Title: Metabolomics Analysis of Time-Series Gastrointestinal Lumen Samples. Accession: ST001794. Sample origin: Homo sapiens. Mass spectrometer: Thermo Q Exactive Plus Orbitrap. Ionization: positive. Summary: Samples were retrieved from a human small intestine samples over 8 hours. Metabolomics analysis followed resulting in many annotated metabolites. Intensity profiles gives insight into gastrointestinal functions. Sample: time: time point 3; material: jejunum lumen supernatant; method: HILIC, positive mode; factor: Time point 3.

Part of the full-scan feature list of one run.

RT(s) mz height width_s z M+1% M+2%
423 102.1280 1.1e6 2 - - -
423 115.1233 9.3e5 2 - - -
423 75.1000 1.2e6 10 - - -
423 112.8960 6.9e5 2 - - -
423 241.9985 4.4e5 2 - - -
424 280.8191 2.3e5 3 - - -
424 88.0759 2.3e6 4 - - -
424 144.9825 6.8e5 45 - - -
425 118.0654 2.1e6 6 - - -
425 115.1233 1.1e6 5 - - -
425 431.2873 5.2e5 2 1 27 -
425 460.7692 2.8e5 4 - - -
425 102.1280 1.2e6 5 - - -
425 458.7711 6.8e5 3 - - -
425 542.7325 6.6e5 3 - - -
425 88.1123 5.9e5 10 - - -
425 374.8094 4.4e5 3 - - -
425 544.7313 2.9e5 3 - - -
425 189.0529 2.8e5 4 - - -
425 626.6945 2.8e5 3 - - -
425 710.6560 2.5e5 3 - - -
425 330.1919 2.4e5 3 - - -
425 373.2457 2.4e5 3 - - -
426 290.8480 2.2e6 4 1 4 28
426 139.1233 2.1e6 4 - - -
426 252.0462 2.0e6 4 1 13 8
426 206.8865 1.2e6 4 - - -
426 124.9230 5.7e5 4 - - -
426 156.0425 4.9e5 4 - - -
426 208.8848 2.4e5 4 - - -
426 249.1275 1.3e6 3 1 11 3
427 263.1398 7.0e5 3 1 16 -
427 291.9759 6.3e5 3 - - -
427 375.9375 4.7e5 2 - - -
427 459.8991 2.7e5 2 - - -
427 543.8606 2.4e5 2 - - -
427 287.0835 2.4e5 3 - - -
427 88.0759 2.3e6 2 - - -
427 377.0651 4.5e5 2 - - -
427 295.1662 4.5e5 2 - - -
